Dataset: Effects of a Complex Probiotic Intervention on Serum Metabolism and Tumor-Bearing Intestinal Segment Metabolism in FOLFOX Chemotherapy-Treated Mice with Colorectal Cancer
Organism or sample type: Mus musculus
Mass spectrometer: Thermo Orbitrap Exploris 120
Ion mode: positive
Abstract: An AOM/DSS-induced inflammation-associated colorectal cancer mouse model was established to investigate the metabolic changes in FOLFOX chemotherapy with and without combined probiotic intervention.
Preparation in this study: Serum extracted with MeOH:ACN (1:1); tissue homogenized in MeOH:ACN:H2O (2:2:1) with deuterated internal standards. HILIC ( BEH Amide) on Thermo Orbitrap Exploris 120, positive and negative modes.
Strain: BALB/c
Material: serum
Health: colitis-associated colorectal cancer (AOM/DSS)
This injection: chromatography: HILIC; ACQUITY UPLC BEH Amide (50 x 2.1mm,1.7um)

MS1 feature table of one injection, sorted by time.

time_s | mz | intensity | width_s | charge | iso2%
191 | 97.076 | 3.1e5 | 8 | - | -
191 | 112.087 | 3.0e5 | 8 | - | -
191 | 173.071 | 2.8e5 | 8 | 1 | 39
191 | 246.134 | 2.6e5 | 6 | 1 | -
191 | 147.076 | 2.4e5 | 5 | - | -
191 | 190.098 | 2.3e5 | 8 | - | -
191 | 114.055 | 2.0e5 | 7 | - | -
191 | 189.160 | 1.8e5 | 8 | - | -
191 | 146.980 | 1.7e5 | 6 | - | -
191 | 75.055 | 1.6e5 | 6 | - | -
191 | 202.119 | 1.6e5 | 9 | - | -
191 | 155.043 | 1.4e5 | 2 | - | -
191 | 185.032 | 1.4e5 | 4 | - | -
191 | 111.092 | 1.4e5 | 8 | - | -
191 | 188.128 | 1.4e5 | 8 | - | -
191 | 126.055 | 1.3e5 | 8 | - | -
191 | 144.066 | 1.2e5 | 10 | - | -
191 | 108.056 | 1.2e5 | 7 | - | -
191 | 147.113 | 1.1e5 | 12 | - | -
191 | 89.035 | 1.1e5 | 7 | - | -
191 | 188.176 | 1.1e5 | 9 | - | -
191 | 116.082 | 1.0e5 | 7 | - | -
191 | 100.076 | 1.0e5 | 8 | - | -
191 | 281.090 | 1.0e5 | 7 | - | -
191 | 225.207 | 1.0e5 | 9 | - | -
191 | 160.097 | 9.3e4 | 7 | - | -
191 | 106.086 | 9.3e4 | 7 | - | -
191 | 140.118 | 9.1e4 | 7 | - | -
191 | 87.055 | 9.1e4 | 7 | - | -
191 | 152.071 | 8.9e4 | 6 | - | -
191 | 85.076 | 8.6e4 | 8 | - | -
191 | 179.118 | 8.5e4 | 7 | - | -
191 | 99.055 | 8.3e4 | 7 | - | -
191 | 203.150 | 8.0e4 | 6 | - | -
191 | 185.092 | 7.7e4 | 6 | - | -
191 | 216.134 | 7.6e4 | 7 | - | -
191 | 218.092 | 7.4e4 | 9 | - | -
191 | 363.145 | 7.4e4 | 6 | - | -
191 | 148.097 | 7.1e4 | 8 | - | -
191 | 238.119 | 6.6e4 | 3 | - | -
191 | 125.107 | 6.5e4 | 7 | - | -
191 | 228.196 | 6.3e4 | 9 | - | -
191 | 139.062 | 6.3e4 | 6 | - | -
191 | 202.180 | 6.3e4 | 7 | - | -
191 | 158.154 | 6.3e4 | 9 | - | -
191 | 156.102 | 6.1e4 | 6 | - | -
191 | 158.165 | 5.9e4 | 7 | - | -
191 | 171.076 | 5.7e4 | 7 | - | -
191 | 120.081 | 5.6e4 | 8 | - | -
191 | 137.107 | 5.5e4 | 7 | - | -
191 | 195.123 | 5.3e4 | 6 | - | -
191 | 204.134 | 2.8e6 | 5 | 1 | -
191 | 127.050 | 4.4e5 | 3 | - | -
191 | 218.139 | 4.1e5 | 2 | - | -
191 | 157.097 | 2.1e5 | 4 | - | -
191 | 176.128 | 1.9e5 | 3 | - | -
191 | 188.082 | 9.8e4 | 6 | - | -
191 | 124.039 | 9.7e4 | 3 | - | -
191 | 294.155 | 8.6e4 | 7 | - | -
191 | 199.180 | 8.0e4 | 12 | - | -
191 | 81.045 | 7.7e4 | 10 | - | -
191 | 153.088 | 7.4e4 | 6 | - | -
191 | 122.081 | 7.3e4 | 9 | - | -
191 | 167.049 | 6.9e4 | 12 | - | -
191 | 200.176 | 6.2e4 | 3 | - | -
191 | 139.123 | 5.7e4 | 11 | - | -
191 | 136.062 | 5.6e4 | 9 | - | -
191 | 169.170 | 5.4e4 | 12 | - | -
192 | 85.132 | 2.1e6 | 3 | - | -
192 | 271.140 | 4.2e5 | 4 | - | -
193 | 77.073 | 4.6e5 | 3 | - | -
193 | 190.107 | 4.0e5 | 4 | - | -
193 | 116.030 | 7.2e4 | 3 | - | -
193 | 540.447 | 6.7e4 | 8 | - | -
193 | 614.484 | 6.4e4 | 9 | - | -
193 | 141.005 | 6.1e4 | 11 | - | -
193 | 584.473 | 6.0e4 | 9 | - | -
194 | 152.142 | 8.6e5 | 3 | 1 | -
194 | 158.188 | 2.8e5 | 4 | - | -
194 | 901.229 | 1.3e5 | 3 | - | -
194 | 179.024 | 1.2e5 | 4 | - | -
194 | 124.024 | 1.0e5 | 12 | - | -
194 | 526.431 | 9.4e4 | 8 | 1 | -
194 | 570.457 | 8.1e4 | 9 | - | -
194 | 685.203 | 7.6e4 | 11 | - | -
194 | 686.202 | 6.7e4 | 10 | - | -
194 | 174.127 | 6.5e4 | 8 | - | -
194 | 338.342 | 5.9e4 | 12 | - | -
194 | 213.066 | 5.8e4 | 5 | - | -
194 | 232.009 | 5.6e4 | 3 | - | -
194 | 168.251 | 1.3e6 | 4 | - | -
194 | 161.198 | 3.2e5 | 3 | - | -
194 | 83.120 | 2.1e5 | 3 | - | -
194 | 123.088 | 2.0e5 | 3 | - | -
194 | 167.244 | 1.7e5 | 3 | - | -
194 | 610.184 | 1.0e5 | 12 | 1 | 44
194 | 344.228 | 5.4e4 | 9 | - | -
195 | 166.086 | 7.2e5 | 3 | - | -
195 | 76.078 | 4.1e5 | 4 | - | -
195 | 196.097 | 2.6e5 | 2 | - | -
195 | 146.081 | 2.3e5 | 2 | - | -
195 | 283.140 | 1.4e5 | 3 | - | -
195 | 280.162 | 6.6e4 | 11 | - | -
195 | 133.079 | 6.0e4 | 12 | - | -
196 | 143.081 | 2.9e6 | 2 | 1 | -
197 | 107.114 | 9.5e5 | 4 | - | -
197 | 144.927 | 7.9e5 | 2 | - | -
197 | 810.916 | 2.9e6 | 2 | - | -
198 | 1096.452 | 1.4e6 | 5 | - | -
198 | 254.983 | 1.1e6 | 7 | - | -
198 | 284.972 | 1.0e6 | 8 | - | -
198 | 1032.968 | 8.7e5 | 6 | - | -
198 | 448.978 | 6.5e5 | 8 | - | -
198 | 366.975 | 5.3e5 | 5 | - | -
198 | 271.973 | 5.2e5 | 8 | - | -
199 | 744.978 | 2.8e6 | 5 | - | -
199 | 622.977 | 2.7e6 | 6 | - | -
199 | 1043.469 | 2.2e6 | 5 | - | -
199 | 1125.474 | 2.0e6 | 5 | - | -
199 | 1084.472 | 2.0e6 | 5 | - | -
199 | 1043.972 | 1.4e6 | 5 | - | -
199 | 582.995 | 1.2e6 | 5 | - | -
199 | 554.999 | 1.1e6 | 6 | - | -
199 | 474.000 | 1.1e6 | 7 | - | -
199 | 228.022 | 6.7e5 | 4 | - | -
199 | 87.332 | 5.8e5 | 3 | - | -
199 | 81.389 | 5.8e5 | 3 | - | -
199 | 516.986 | 2.6e6 | 7 | 1 | -
199 | 96.332 | 2.1e6 | 3 | - | -
199 | 111.892 | 2.1e6 | 3 | - | -
199 | 72.222 | 1.7e6 | 5 | - | -
199 | 75.558 | 1.7e6 | 4 | - | -
199 | 1183.516 | 1.7e6 | 3 | - | -
199 | 584.983 | 1.5e6 | 5 | - | -
199 | 76.777 | 1.5e6 | 4 | - | -
199 | 84.669 | 1.5e6 | 3 | - | -
199 | 105.443 | 1.4e6 | 5 | - | -
199 | 81.333 | 1.3e6 | 4 | - | -
199 | 597.511 | 1.2e6 | 3 | - | -
199 | 500.991 | 1.2e6 | 5 | - | -
199 | 85.889 | 1.1e6 | 3 | - | -
199 | 93.781 | 1.1e6 | 3 | - | -
199 | 89.114 | 1.1e6 | 3 | - | -
199 | 707.988 | 1.1e6 | 3 | - | -
199 | 90.445 | 1.1e6 | 3 | - | -
199 | 80.002 | 1.0e6 | 3 | - | -
199 | 121.004 | 1.0e6 | 3 | - | -
199 | 664.998 | 9.6e5 | 4 | - | -
199 | 1132.670 | 9.2e5 | 3 | - | -
199 | 829.004 | 8.9e5 | 3 | - | -
199 | 95.000 | 8.6e5 | 3 | - | -
199 | 748.989 | 8.5e5 | 3 | - | -
199 | 98.225 | 7.4e5 | 3 | - | -
199 | 299.009 | 7.2e5 | 5 | - | -
199 | 102.892 | 7.0e5 | 3 | - | -
199 | 72.277 | 6.4e5 | 3 | - | -
199 | 76.833 | 5.4e5 | 3 | - | -
200 | 1113.491 | 2.7e6 | 4 | - | -
200 | 625.984 | 1.2e6 | 3 | - | -
200 | 543.981 | 1.1e6 | 4 | - | -
200 | 666.985 | 9.0e5 | 3 | - | -
200 | 418.988 | 8.9e5 | 5 | - | -
200 | 1160.001 | 8.4e5 | 3 | - | -
200 | 747.001 | 8.0e5 | 3 | - | -
201 | 1154.494 | 2.2e6 | 4 | - | -
201 | 1165.973 | 2.2e6 | 5 | - | -
201 | 906.974 | 1.1e6 | 6 | - | -
201 | 91.776 | 6.5e5 | 4 | - | -
201 | 283.014 | 5.6e5 | 3 | - | -
201 | 100.887 | 4.3e5 | 3 | - | -
201 | 1002.467 | 2.6e6 | 5 | - | -
201 | 1055.450 | 1.9e6 | 3 | 2 | -
201 | 1177.952 | 1.6e6 | 5 | - | -
201 | 824.971 | 1.5e6 | 7 | - | -
201 | 1166.473 | 1.3e6 | 5 | - | -
201 | 73.553 | 7.9e5 | 5 | - | -
201 | 268.968 | 7.2e5 | 7 | - | -
201 | 301.141 | 4.2e5 | 11 | - | -
202 | 633.454 | 2.9e6 | 4 | - | -
202 | 1025.927 | 2.9e6 | 3 | - | -
202 | 984.926 | 2.8e6 | 3 | - | -
202 | 592.452 | 2.7e6 | 3 | 2 | -
202 | 1095.950 | 2.7e6 | 4 | - | -
202 | 850.442 | 2.6e6 | 3 | - | -
202 | 540.948 | 2.5e6 | 5 | - | -
202 | 1160.913 | 2.4e6 | 3 | - | -
202 | 809.441 | 2.4e6 | 3 | 2 | -
202 | 510.449 | 2.4e6 | 4 | - | -
202 | 1107.930 | 2.4e6 | 3 | - | -
202 | 727.437 | 2.4e6 | 3 | - | -
202 | 645.434 | 2.3e6 | 3 | 2 | -
202 | 768.439 | 2.1e6 | 4 | - | -
202 | 932.445 | 2.1e6 | 3 | - | -
202 | 891.443 | 2.1e6 | 3 | 2 | -
202 | 974.922 | 2.1e6 | 3 | - | -
202 | 1078.910 | 2.0e6 | 3 | - | -
202 | 1014.448 | 1.9e6 | 3 | - | -
202 | 973.447 | 1.8e6 | 3 | 2 | -
202 | 868.960 | 1.6e6 | 2 | - | -
202 | 944.426 | 1.6e6 | 3 | - | -
202 | 604.433 | 1.6e6 | 3 | 2 | -
202 | 985.426 | 1.5e6 | 3 | - | -
202 | 952.941 | 1.3e6 | 3 | - | -
202 | 1137.454 | 1.3e6 | 5 | 2 | -
202 | 1026.430 | 1.1e6 | 3 | - | -
202 | 80.771 | 9.9e5 | 4 | - | -
202 | 89.883 | 8.7e5 | 6 | - | -
203 | 810.914 | 2.9e6 | 4 | 1 | -
203 | 686.436 | 2.7e6 | 5 | - | -
203 | 955.904 | 2.6e6 | 3 | - | -
203 | 144.985 | 2.5e6 | 9 | - | -
203 | 844.881 | 2.2e6 | 2 | - | -
203 | 684.925 | 1.9e6 | 5 | - | -
203 | 821.421 | 1.9e6 | 3 | - | -
203 | 739.419 | 1.8e6 | 3 | - | -
203 | 885.883 | 1.7e6 | 3 | - | -
203 | 862.423 | 1.7e6 | 3 | - | -
203 | 458.945 | 1.7e6 | 6 | - | -
203 | 780.419 | 1.6e6 | 3 | - | -
203 | 563.431 | 1.5e6 | 3 | - | -
203 | 766.929 | 1.5e6 | 4 | - | -
203 | 926.883 | 1.5e6 | 3 | - | -
203 | 1037.908 | 1.5e6 | 3 | - | -
203 | 938.864 | 1.3e6 | 3 | - | -
203 | 870.938 | 1.2e6 | 4 | - | -
203 | 657.415 | 1.1e6 | 3 | - | -
203 | 71.660 | 1.1e6 | 5 | - | -
203 | 481.428 | 9.6e5 | 3 | - | -
203 | 976.904 | 9.2e5 | 3 | - | -
203 | 575.412 | 7.9e5 | 3 | - | -
203 | 616.413 | 7.8e5 | 3 | - | -
203 | 518.966 | 7.8e5 | 9 | - | -
203 | 710.397 | 7.5e5 | 3 | - | -
203 | 1056.930 | 7.3e5 | 6 | - | -
203 | 493.409 | 7.0e5 | 3 | - | -
203 | 542.927 | 5.9e5 | 5 | - | -
203 | 344.984 | 5.7e5 | 12 | - | -
203 | 492.907 | 3.0e6 | 3 | - | -
203 | 627.892 | 2.6e6 | 3 | - | -
203 | 462.031 | 2.5e6 | 2 | - | -
203 | 646.911 | 2.4e6 | 4 | - | -
203 | 545.889 | 2.0e6 | 3 | - | -
203 | 403.988 | 1.9e6 | 2 | - | -
203 | 680.875 | 1.8e6 | 3 | - | -
203 | 639.873 | 1.7e6 | 3 | - | -
203 | 762.877 | 1.7e6 | 3 | - | -
203 | 721.876 | 1.7e6 | 3 | - | -
203 | 380.028 | 1.6e6 | 2 | - | -
203 | 598.872 | 1.6e6 | 3 | - | -
203 | 856.861 | 1.5e6 | 3 | - | -
203 | 216.022 | 1.5e6 | 3 | - | -
203 | 803.879 | 1.4e6 | 3 | - | -
203 | 557.870 | 1.4e6 | 3 | - | -
203 | 651.853 | 1.3e6 | 3 | - | -
203 | 564.909 | 1.3e6 | 4 | - | -
203 | 812.896 | 1.3e6 | 3 | - | -
203 | 815.860 | 1.2e6 | 3 | - | -
203 | 786.839 | 1.1e6 | 2 | - | -
203 | 788.934 | 1.0e6 | 3 | - | -
203 | 834.878 | 9.9e5 | 3 | - | -
203 | 706.932 | 9.5e5 | 4 | - | -
203 | 376.942 | 9.4e5 | 5 | - | -
203 | 624.929 | 9.4e5 | 4 | - | -
203 | 894.900 | 8.3e5 | 3 | - | -
203 | 669.395 | 7.5e5 | 3 | 2 | -
203 | 790.887 | 7.4e5 | 3 | - | -
203 | 704.836 | 6.4e5 | 3 | - | -
203 | 916.881 | 5.8e5 | 3 | - | -
203 | 872.922 | 5.7e5 | 3 | - | -
203 | 460.924 | 5.2e5 | 4 | - | -
203 | 98.058 | 4.6e5 | 3 | - | -
203 | 918.862 | 4.5e5 | 3 | - | -
204 | 321.986 | 2.4e6 | 3 | - | -
204 | 610.852 | 2.1e6 | 3 | - | -
204 | 692.855 | 1.9e6 | 3 | - | -
204 | 463.886 | 1.4e6 | 3 | - | -
204 | 451.906 | 1.4e6 | 3 | - | -
204 | 475.867 | 1.3e6 | 3 | - | -
204 | 663.835 | 1.3e6 | 3 | - | -
204 | 730.894 | 1.2e6 | 5 | - | -
204 | 626.883 | 1.2e6 | 5 | - | -
204 | 256.014 | 1.1e6 | 3 | - | -
204 | 516.869 | 1.1e6 | 3 | - | -
204 | 648.890 | 9.9e5 | 4 | - | -
204 | 652.845 | 9.4e5 | 3 | - | -
204 | 361.979 | 9.1e5 | 3 | - | -
204 | 752.875 | 8.8e5 | 4 | - | -
204 | 569.850 | 8.6e5 | 3 | - | -
204 | 443.981 | 8.5e5 | 3 | - | -
204 | 670.872 | 8.3e5 | 4 | - | -
204 | 487.847 | 8.2e5 | 3 | - | -
204 | 279.975 | 7.5e5 | 3 | - | -
204 | 708.883 | 7.2e5 | 3 | - | -
204 | 734.849 | 6.8e5 | 3 | - | -
204 | 128.958 | 6.4e5 | 7 | - | -
204 | 898.856 | 5.4e5 | 3 | - | -
204 | 482.906 | 5.3e5 | 3 | - | -
204 | 896.880 | 5.0e5 | 4 | - | -
204 | 628.887 | 4.8e5 | 3 | - | -
204 | 434.866 | 4.1e5 | 3 | - | -
204 | 626.911 | 3.3e5 | 3 | - | -
205 | 528.849 | 1.6e6 | 5 | - | -
205 | 364.008 | 1.5e6 | 2 | - | -
205 | 210.956 | 1.4e6 | 6 | - | -
205 | 544.881 | 1.4e6 | 5 | - | -
205 | 216.033 | 1.1e6 | 2 | - | -
205 | 400.903 | 1.1e6 | 5 | - | -
205 | 321.997 | 9.6e5 | 3 | - | -
205 | 282.005 | 8.3e5 | 2 | - | -
205 | 104.997 | 7.2e5 | 3 | - | -
205 | 588.870 | 6.2e5 | 4 | - | -
205 | 687.798 | 5.6e5 | 3 | - | -
205 | 605.792 | 5.3e5 | 3 | - | -
205 | 884.787 | 5.2e5 | 5 | - | -
205 | 566.888 | 4.9e5 | 3 | - | -
205 | 130.958 | 4.3e5 | 4 | - | -
205 | 650.872 | 4.2e5 | 3 | - | -
205 | 732.877 | 4.1e5 | 3 | - | -
205 | 499.828 | 3.9e5 | 3 | - | -
205 | 90.055 | 1.4e6 | 4 | - | -
205 | 541.819 | 8.0e5 | 3 | - | -
205 | 634.815 | 6.0e5 | 5 | - | -
205 | 128.948 | 5.9e5 | 3 | - | -
205 | 954.686 | 5.9e5 | 4 | - | -
205 | 506.867 | 5.3e5 | 4 | - | -
205 | 262.981 | 5.3e5 | 8 | - | -
205 | 932.703 | 4.8e5 | 3 | - | -
205 | 583.810 | 4.2e5 | 3 | - | -
205 | 484.885 | 4.2e5 | 4 | - | -
205 | 826.739 | 4.1e5 | 4 | - | -
205 | 908.742 | 4.0e5 | 3 | - | -
205 | 672.852 | 4.0e5 | 3 | - | -
205 | 612.832 | 3.9e5 | 5 | - | -
205 | 656.802 | 3.5e5 | 3 | - | -
205 | 625.801 | 3.4e5 | 3 | - | -
205 | 385.940 | 3.4e5 | 5 | - | -
205 | 594.801 | 3.3e5 | 2 | - | -
205 | 824.761 | 3.1e5 | 3 | - | -
205 | 561.829 | 3.0e5 | 3 | - | -
205 | 758.813 | 2.8e5 | 5 | - | -
205 | 756.838 | 2.6e5 | 2 | - | -
205 | 462.903 | 2.5e5 | 3 | - | -
205 | 886.764 | 2.2e5 | 3 | - | -
205 | 729.791 | 2.1e5 | 4 | - | -
206 | 462.877 | 1.8e6 | 5 | - | -
206 | 265.111 | 1.5e6 | 7 | 1 | -
206 | 530.828 | 9.9e5 | 5 | - | -
206 | 508.846 | 9.9e5 | 5 | - | -
206 | 614.811 | 9.4e5 | 5 | - | -
206 | 126.103 | 7.0e5 | 9 | - | -
206 | 568.842 | 6.6e5 | 5 | - | -
206 | 590.850 | 5.1e5 | 5 | - | -
206 | 718.798 | 4.3e5 | 3 | - | -
206 | 804.758 | 4.3e5 | 4 | - | -
206 | 802.780 | 3.7e5 | 5 | - | -
206 | 780.802 | 3.3e5 | 5 | - | -
206 | 122.071 | 2.9e5 | 3 | - | -
206 | 603.819 | 2.6e5 | 3 | - | -
206 | 674.835 | 2.5e5 | 5 | - | -
206 | 910.723 | 2.5e5 | 3 | - | -
206 | 208.938 | 2.4e5 | 5 | - | -
206 | 296.918 | 2.2e5 | 3 | - | -
206 | 855.766 | 2.1e5 | 3 | - | -
206 | 630.868 | 2.0e5 | 4 | - | -
206 | 764.738 | 1.8e5 | 5 | - | -
206 | 1056.705 | 1.6e5 | 4 | - | -
206 | 870.703 | 1.4e5 | 3 | - | -
207 | 424.864 | 1.4e6 | 5 | - | -
207 | 552.810 | 1.2e6 | 5 | - | -
207 | 486.839 | 1.1e6 | 5 | - | -
207 | 592.829 | 1.0e6 | 5 | 1 | -
207 | 676.810 | 9.9e5 | 5 | 1 | -
207 | 318.900 | 9.5e5 | 5 | - | -
207 | 570.846 | 9.0e5 | 5 | 1 | -
207 | 402.882 | 8.7e5 | 5 | - | -
207 | 698.795 | 8.5e5 | 5 | - | -
207 | 486.864 | 6.9e5 | 5 | - | -
207 | 782.775 | 6.3e5 | 5 | - | -
207 | 636.793 | 6.0e5 | 5 | - | -
207 | 120.102 | 5.9e5 | 13 | - | -
207 | 906.772 | 5.7e5 | 5 | 1 | -
207 | 102.091 | 5.3e5 | 5 | - | -
207 | 760.792 | 4.8e5 | 5 | - | -
207 | 720.775 | 4.1e5 | 5 | - | -
207 | 658.775 | 4.0e5 | 5 | - | -
207 | 696.816 | 3.5e5 | 4 | - | -
207 | 800.809 | 3.5e5 | 5 | - | -
207 | 844.775 | 3.4e5 | 4 | - | -
207 | 464.882 | 3.3e5 | 3 | - | -
207 | 592.802 | 3.1e5 | 4 | - | -
207 | 548.865 | 2.7e5 | 4 | - | -
207 | 252.928 | 2.5e5 | 5 | - | -
207 | 1012.741 | 2.5e5 | 3 | - | -
207 | 950.740 | 2.4e5 | 4 | - | -
207 | 180.978 | 2.3e5 | 13 | - | -
207 | 959.757 | 1.8e5 | 3 | - | -
207 | 526.883 | 1.8e5 | 4 | - | -
207 | 1116.730 | 1.2e5 | 3 | - | -
207 | 960.258 | 9.3e4 | 3 | - | -
207 | 654.829 | 9.2e5 | 5 | - | -
